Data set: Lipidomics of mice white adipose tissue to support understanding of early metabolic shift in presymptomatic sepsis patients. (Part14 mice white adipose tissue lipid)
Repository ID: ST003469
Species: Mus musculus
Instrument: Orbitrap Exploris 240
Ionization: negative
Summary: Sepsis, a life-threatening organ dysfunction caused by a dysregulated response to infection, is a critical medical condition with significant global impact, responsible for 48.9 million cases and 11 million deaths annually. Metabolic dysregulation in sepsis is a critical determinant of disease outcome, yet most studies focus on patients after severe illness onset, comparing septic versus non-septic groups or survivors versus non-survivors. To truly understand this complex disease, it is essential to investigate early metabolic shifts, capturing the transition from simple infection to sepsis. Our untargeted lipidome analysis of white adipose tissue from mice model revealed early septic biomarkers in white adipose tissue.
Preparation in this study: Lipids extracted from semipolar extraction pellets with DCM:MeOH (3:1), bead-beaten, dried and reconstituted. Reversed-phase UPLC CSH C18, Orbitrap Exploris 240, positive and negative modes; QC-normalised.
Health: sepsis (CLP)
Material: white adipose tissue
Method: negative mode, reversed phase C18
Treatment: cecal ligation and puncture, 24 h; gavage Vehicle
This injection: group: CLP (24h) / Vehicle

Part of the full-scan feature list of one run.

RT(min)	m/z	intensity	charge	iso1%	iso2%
10.26	281.950	1.6e5	-	-	-
10.26	697.414	1.4e5	1	61	52
10.27	966.564	6.8e5	-	-	-
10.27	805.104	5.1e5	-	-	-
10.27	1090.507	3.8e5	-	-	-
10.27	676.513	3.0e5	-	-	-
10.27	982.540	2.0e5	1	60	-
10.27	945.574	1.9e5	1	61	22
10.27	1151.477	1.4e5	-	-	-
10.29	820.563	1.0e6	-	-	-
10.29	882.553	4.7e5	1	56	-
10.29	822.562	4.0e5	1	49	11
10.29	950.522	2.5e5	1	51	41
10.29	1089.506	2.5e5	-	-	-
10.29	1096.524	2.3e5	1	60	-
10.29	1013.200	2.1e5	-	-	-
10.29	1158.495	1.9e5	1	50	33
10.29	1044.508	1.7e5	-	-	-
10.30	1021.518	3.8e5	1	74	-
10.30	890.549	1.5e5	-	-	-
10.35	954.122	3.7e5	1	84	56
10.36	953.122	3.7e5	-	-	-
10.36	753.464	1.5e5	-	-	-
10.37	770.383	4.2e5	1	46	46
10.37	763.354	3.4e5	-	-	-
10.37	723.463	1.7e5	1	44	31
10.37	784.511	1.5e5	1	48	-
10.38	1031.156	3.1e5	-	-	-
10.38	857.610	3.0e5	-	-	-
10.39	678.499	4.9e5	-	-	-
10.39	669.467	1.4e5	-	-	-
10.41	752.461	5.5e5	-	-	-
10.42	747.484	6.8e5	1	42	-
10.42	795.465	2.2e5	1	39	-
10.42	764.352	1.7e5	1	41	-
10.42	746.486	1.6e5	-	-	-
10.43	754.320	6.3e5	1	39	19
10.43	696.486	1.6e5	1	45	-
10.44	773.331	2.1e5	1	30	48
10.44	310.931	1.5e5	-	-	-
10.45	219.845	5.6e5	-	-	-
10.45	1085.128	4.0e5	1	103	109
10.45	205.840	2.2e5	-	-	-
10.47	221.842	3.7e5	-	-	-
10.47	938.109	2.6e5	-	-	-
10.47	207.837	2.3e5	-	-	-
10.47	261.892	2.0e5	-	-	-
10.48	736.528	7.8e5	1	50	13
10.48	917.185	2.0e5	1	77	58
10.48	928.079	1.9e5	1	65	-
10.48	434.872	1.4e5	-	-	-
10.49	908.208	3.8e5	-	-	-
10.53	1122.176	1.0e6	1	95	-
10.53	225.897	9.5e5	-	-	-
10.53	1006.120	9.2e5	1	96	90
10.53	924.075	7.8e5	1	60	55
10.53	936.109	7.7e5	1	53	-
10.53	998.076	5.7e5	1	49	-
10.53	996.079	4.9e5	1	93	-
10.53	923.078	4.8e5	-	-	-
10.53	1113.151	4.6e5	-	-	-
10.53	1192.156	4.5e5	1	68	72
10.53	1142.156	4.3e5	1	103	-
10.53	1112.146	3.7e5	-	-	-
10.53	1141.155	3.7e5	-	-	-
10.53	227.894	3.7e5	-	-	-
10.53	748.528	2.9e5	-	-	-
10.53	1184.126	2.5e5	1	100	-
10.53	323.997	2.3e5	-	-	-
10.53	903.152	2.2e5	-	-	-
10.53	805.578	2.2e5	-	-	-
10.53	365.884	2.2e5	-	-	-
10.53	1139.149	2.1e5	-	-	-
10.53	904.153	2.1e5	1	79	-
10.53	420.841	2.0e5	-	-	-
10.53	1183.128	2.0e5	-	-	-
10.53	988.045	1.6e5	-	-	-
10.53	1182.128	1.5e5	-	-	-
10.53	1132.125	1.4e5	-	-	-
10.54	727.108	2.2e5	-	-	-
10.54	1145.083	2.1e5	-	-	-
10.54	1137.145	1.9e5	1	93	-
10.54	789.144	1.5e5	-	-	-
10.55	817.157	6.3e5	1	80	74
10.55	1164.123	4.9e5	-	-	-
10.55	907.207	4.4e5	-	-	-
10.55	909.206	4.1e5	1	61	25
10.55	1142.084	3.1e5	-	-	-
10.55	461.116	2.4e5	1	42	-
10.55	1140.084	2.3e5	1	88	-
10.55	1069.217	2.0e5	-	-	-
10.55	1033.474	2.0e5	-	-	-
10.55	762.566	1.9e5	-	-	-
10.55	1069.143	1.7e5	-	-	-
10.55	728.108	1.7e5	-	-	-
10.56	1100.213	7.2e5	1	47	16
10.56	1166.120	7.0e5	1	77	52
10.56	1111.106	4.4e5	-	-	-
10.56	1131.122	1.5e5	-	-	-
10.57	1054.248	4.6e5	1	55	-
10.57	789.612	3.0e5	1	44	-
10.57	1144.083	2.9e5	-	-	-
10.57	1138.238	2.3e5	-	-	-
10.57	1147.198	2.0e5	-	-	-
10.57	1081.173	1.9e5	-	-	-
10.57	1048.238	1.7e5	-	-	-
10.58	1143.084	2.5e5	-	-	-
10.58	881.522	1.5e5	-	-	-
10.59	902.513	6.5e5	-	-	-
10.59	912.467	3.8e5	1	53	39
10.59	1094.443	2.8e5	1	53	-
10.59	850.500	2.7e5	-	-	-
10.59	1026.108	2.5e5	3	135	-
10.59	1102.116	2.4e5	1	69	-
10.59	980.457	2.2e5	-	-	-
10.59	1153.131	2.2e5	1	96	88
10.59	1022.214	2.2e5	-	-	-
10.59	1140.229	1.9e5	1	87	-
10.59	1122.129	1.9e5	-	-	-
10.59	1137.248	1.8e5	-	-	-
10.59	1145.199	1.8e5	1	97	-
10.59	1152.129	1.6e5	-	-	-
10.59	904.519	1.5e5	-	-	-
10.59	811.530	1.3e5	-	-	-
10.59	748.135	1.3e5	-	-	-
10.60	1051.249	9.2e5	1	92	85
10.60	224.027	8.3e5	-	-	-
10.60	241.056	7.6e5	-	-	-
10.60	225.025	6.1e5	-	-	-
10.60	203.087	6.0e5	-	-	-
10.60	1174.150	4.8e5	1	92	101
10.60	824.497	3.6e5	1	58	52
10.60	911.462	2.9e5	-	-	-
10.60	1032.470	2.8e5	-	-	-
10.60	203.074	2.4e5	-	-	-
10.60	1070.144	2.1e5	1	80	-
10.60	954.457	1.7e5	-	-	-
10.60	1150.127	1.5e5	-	-	-
10.61	240.058	1.0e6	1	12	-
10.61	964.483	7.5e5	1	61	-
10.61	1165.123	5.1e5	-	-	-
10.61	829.534	2.1e5	1	45	-
10.61	1050.250	1.9e5	-	-	-
10.61	1056.246	1.6e5	-	-	-
10.61	1148.199	1.5e5	-	-	-
10.61	958.469	1.4e5	-	-	-
10.61	803.196	1.4e5	-	-	-
10.62	864.506	3.9e5	1	66	-
10.62	903.516	3.5e5	-	-	-
10.62	1139.232	3.0e5	-	-	-
10.62	880.519	2.7e5	-	-	-
10.62	928.514	2.2e5	-	-	-
10.62	981.465	1.5e5	-	-	-
10.62	1158.147	1.5e5	-	-	-
10.62	948.507	1.4e5	-	-	-
10.63	851.511	2.7e5	-	-	-
10.63	1025.447	2.7e5	-	-	-
10.63	1169.118	1.9e5	1	59	-
10.63	1025.142	1.8e5	-	-	-
10.63	1079.172	1.7e5	1	107	-
10.63	201.071	1.7e5	-	-	-
10.63	1151.129	1.7e5	-	-	-
10.63	299.044	1.6e5	-	-	-
10.63	1156.134	1.5e5	-	-	-
10.65	750.544	5.2e5	1	58	23
10.65	872.496	1.7e5	-	-	-
10.65	1162.428	1.6e5	-	-	-
10.65	1207.171	1.5e5	-	-	-
10.65	729.177	1.4e5	-	-	-
10.66	810.526	2.7e5	-	-	-
10.66	1027.448	1.7e5	-	-	-
10.66	970.501	1.7e5	1	86	-
10.67	595.100	3.5e5	1	56	42
10.67	957.465	2.3e5	-	-	-
10.67	608.526	2.2e5	-	-	-
10.67	886.479	2.2e5	-	-	-
10.67	1133.127	1.6e5	-	-	-
10.68	1026.174	2.7e5	-	-	-
10.68	1025.170	2.4e5	-	-	-
10.68	1208.167	1.3e5	1	76	-
10.69	1026.147	1.7e5	-	-	-
10.69	918.486	1.3e5	1	71	-
10.70	966.490	1.5e5	-	-	-
10.70	1028.170	1.3e5	-	-	-
10.72	1011.200	1.7e5	-	-	-
10.73	793.556	3.8e5	1	30	-
10.73	894.156	2.6e5	-	-	-
10.75	896.154	1.4e5	1	52	-
10.77	792.553	7.6e5	-	-	-
10.77	1012.201	1.7e5	1	84	-
10.77	875.144	1.3e5	-	-	-
10.79	893.157	2.9e5	-	-	-
10.79	895.154	2.3e5	-	-	-
10.80	1138.063	1.6e5	1	72	-
10.81	341.049	2.2e5	1	17	-
10.81	864.612	1.8e5	1	54	-
10.82	205.840	4.8e5	-	-	-
10.82	1146.085	1.5e5	-	-	-
10.83	303.939	1.4e5	-	-	-
10.87	209.834	1.6e5	-	-	-
10.88	261.892	2.6e5	-	-	-
10.88	263.889	1.8e5	-	-	-
10.89	271.921	1.4e5	-	-	-
10.91	788.581	4.1e5	1	50	15
10.91	965.195	3.3e5	1	92	92
10.91	584.526	3.2e5	1	47	13
10.91	821.481	1.7e5	1	49	-
10.91	820.347	1.4e5	1	75	104
10.93	781.338	3.4e5	-	-	-
10.94	774.504	4.3e5	-	-	-
10.94	799.347	1.9e5	1	52	69
10.95	242.943	4.5e5	-	-	-
10.95	310.931	2.0e5	-	-	-
10.95	1030.249	1.9e5	-	-	-
10.95	508.876	1.5e5	-	-	-
10.96	440.889	2.5e5	-	-	-
10.98	320.886	1.4e5	-	-	-
10.99	744.139	3.9e5	1	63	37
10.99	891.176	2.1e5	1	75	-
10.99	764.581	2.0e5	-	-	-
10.99	372.901	2.0e5	-	-	-
10.99	378.918	1.5e5	-	-	-
10.99	434.872	1.3e5	-	-	-
11.00	743.139	5.1e5	-	-	-
11.00	288.936	2.9e5	1	17	-
11.00	679.497	2.5e5	1	46	-
11.00	559.473	2.0e5	1	36	-
11.01	661.505	4.1e5	1	54	12
11.01	678.496	1.8e5	-	-	-
11.01	749.479	1.6e5	-	-	-
11.01	715.424	1.6e5	1	74	-
11.01	205.988	1.4e5	-	-	-
11.02	796.398	1.0e6	1	50	41
11.02	651.476	6.0e5	1	46	35
11.02	789.370	5.4e5	1	53	-
11.02	1356.870	2.0e5	-	-	-
11.02	1366.898	1.9e5	-	-	-
11.02	248.960	1.7e5	-	-	-
11.02	801.126	1.5e5	1	70	62
11.02	1001.454	1.4e5	-	-	-
11.04	953.122	4.5e5	1	85	79
11.04	421.226	2.9e5	1	25	-
11.04	365.884	1.6e5	-	-	-
11.05	806.426	4.3e5	1	49	14
11.05	1131.133	3.3e5	1	113	105
11.05	1008.470	1.8e5	-	-	-
11.05	1367.902	1.8e5	-	-	-
11.05	1347.974	1.7e5	1	86	39
11.05	1357.872	1.6e5	1	114	80
11.05	924.594	1.5e5	1	56	-
11.06	810.526	9.5e5	1	50	13
11.06	872.497	5.8e5	1	54	17
11.06	940.483	3.4e5	1	48	26
11.06	878.513	3.0e5	1	47	-
11.06	818.591	2.9e5	-	-	-
11.06	491.359	2.8e5	1	35	-
11.06	800.496	1.9e5	1	38	31
11.06	1002.454	1.7e5	-	-	-
11.06	1135.131	1.7e5	-	-	-
11.06	840.506	1.4e5	1	50	-
11.07	777.473	1.1e6	1	49	-
11.07	840.603	1.6e5	1	30	-
11.07	948.594	1.5e5	1	54	-
11.07	1070.441	1.3e5	-	-	-
11.09	1071.167	6.3e5	1	98	95
11.09	772.503	2.5e5	-	-	-
11.11	819.593	1.3e5	1	33	-
11.13	838.596	1.0e6	1	53	-
11.13	695.483	1.5e5	-	-	-
11.14	773.499	9.9e5	-	-	-
11.14	722.502	2.7e5	1	52	-
11.14	779.479	1.5e5	-	-	-
11.14	782.336	1.4e5	1	40	-
11.14	775.507	1.4e5	1	34	-
11.15	780.336	9.1e5	-	-	-
11.15	830.377	1.6e5	-	-	-
11.16	842.531	7.3e5	-	-	-
11.16	229.874	2.6e5	-	-	-
11.16	774.346	1.5e5	1	45	-
11.17	972.489	2.6e5	1	57	21
11.17	768.554	2.3e5	1	43	-
11.17	1034.460	1.5e5	1	43	-
11.18	904.502	4.3e5	1	59	19
11.18	910.518	2.1e5	1	55	20
11.19	843.534	3.7e5	1	30	-
11.19	512.166	2.6e5	-	-	-
11.19	777.550	2.4e5	-	-	-
11.20	1114.140	2.1e5	1	92	-
11.20	271.921	2.0e5	-	-	-
11.20	1117.139	1.6e5	1	66	39
11.22	1095.219	1.3e5	1	87	87
11.25	1025.161	9.2e5	1	101	92
11.25	790.596	2.4e5	-	-	-
11.26	219.845	8.4e5	-	-	-
11.27	1030.159	1.6e5	1	50	20
11.28	313.968	1.6e5	-	-	-
11.28	1139.154	1.6e5	1	98	102
11.28	1106.110	1.6e5	1	70	66
11.30	596.526	2.0e5	1	39	-
11.36	845.609	1.3e5	1	30	-
11.38	868.606	1.5e5	1	53	19
11.40	844.606	2.4e5	-	-	-
11.48	986.048	5.2e5	1	79	-
11.48	996.077	5.0e5	1	72	101
11.48	989.046	4.6e5	1	81	45
11.48	303.939	2.0e5	-	-	-
11.48	1006.106	1.4e5	1	78	63
11.48	978.018	1.3e5	1	65	-
11.52	988.046	7.0e5	-	-	-
11.52	977.152	2.9e5	1	88	70
11.53	743.139	3.5e5	1	67	53
11.59	738.325	4.6e5	1	45	102
11.59	748.354	1.9e5	1	47	-
11.61	742.320	1.8e5	1	37	-
11.71	840.612	4.1e5	1	51	16
11.72	800.340	3.4e5	1	50	109
11.72	810.369	1.6e5	1	47	72
11.74	776.559	3.5e5	1	47	20
11.83	806.352	2.0e5	-	-	-
11.83	731.528	1.4e5	-	-	-
11.84	802.356	5.1e5	1	49	104
11.85	812.385	2.4e5	1	47	70
11.86	263.889	2.1e5	-	-	-
11.87	844.606	6.8e5	1	49	16
11.87	768.515	2.6e5	1	42	12
11.87	830.486	2.0e5	1	42	-
11.88	792.554	5.9e5	1	50	16
11.93	768.554	6.2e5	-	-	-
11.95	221.842	5.8e5	-	-	-
11.95	261.892	3.2e5	-	-	-
11.95	255.822	2.0e5	-	-	-
11.96	769.558	3.0e5	1	35	-
11.97	494.106	2.4e5	-	-	-
11.97	231.918	2.2e5	-	-	-
11.98	764.340	6.5e5	1	44	97
11.98	774.369	4.1e5	-	-	-
11.99	761.499	2.9e5	-	-	-
11.99	257.819	2.0e5	-	-	-
12.00	217.866	3.6e5	-	-	-
12.02	1025.161	5.4e5	1	89	97
12.03	826.356	3.9e5	1	49	102
12.03	776.370	3.1e5	1	38	23
12.03	693.512	3.0e5	1	43	-
12.03	768.335	2.4e5	1	45	-
12.03	838.382	2.0e5	1	63	26
12.03	775.372	1.8e5	-	-	-
12.03	308.908	1.7e5	-	-	-
12.03	762.503	1.4e5	1	28	-
12.04	1116.211	1.7e5	1	95	-
12.04	1115.211	1.5e5	-	-	-
12.05	949.492	3.7e5	1	34	-
12.05	848.511	3.3e5	-	-	-
12.06	836.385	2.9e5	1	48	-
12.06	755.527	2.2e5	-	-	-
12.06	897.482	1.6e5	-	-	-
12.06	938.462	1.5e5	1	73	-
12.07	502.138	4.8e5	1	30	-
12.07	808.502	3.7e5	1	57	39
12.07	1010.460	3.4e5	1	46	-
12.07	887.522	3.4e5	1	27	-
12.07	895.467	3.2e5	-	-	-
12.07	512.166	3.2e5	-	-	-
12.07	491.359	2.7e5	1	35	-
12.07	1009.458	2.5e5	-	-	-
12.07	864.525	2.3e5	1	55	33
12.07	870.488	2.2e5	1	58	-
12.07	823.514	2.0e5	-	-	-
12.07	1017.478	1.7e5	1	36	-
12.07	902.492	1.6e5	-	-	-
12.07	954.506	1.4e5	-	-	-
12.08	421.226	3.7e5	1	29	-
12.08	882.622	2.9e5	1	52	21
12.08	203.087	2.4e5	-	-	-
12.08	849.514	1.5e5	1	35	-
12.08	318.937	1.4e5	-	-	-
12.09	202.079	7.8e5	1	13	-
12.09	948.489	7.2e5	-	-	-
12.09	941.469	1.6e5	-	-	-
12.09	876.490	1.3e5	1	45	43
12.10	886.518	5.9e5	-	-	-
12.10	493.242	4.2e5	-	-	-
12.10	504.135	3.1e5	-	-	-
12.10	896.473	3.1e5	-	-	-
12.10	912.518	2.8e5	1	48	18
12.10	1016.475	2.7e5	-	-	-
12.10	834.505	2.7e5	1	85	-
12.10	964.461	1.8e5	1	73	49
12.10	955.517	1.4e5	-	-	-
12.11	1078.448	2.4e5	-	-	-
12.12	239.949	4.0e5	-	-	-
12.12	1071.429	1.5e5	-	-	-
12.15	229.921	3.5e5	-	-	-
12.16	215.868	6.1e5	-	-	-
12.16	965.194	5.2e5	1	98	92
12.16	225.897	3.5e5	-	-	-
12.16	875.145	1.5e5	1	84	89
12.17	629.480	2.7e5	1	42	-
12.17	697.468	2.7e5	1	40	-
12.17	492.109	2.5e5	-	-	-
12.18	1029.194	3.4e5	1	96	63
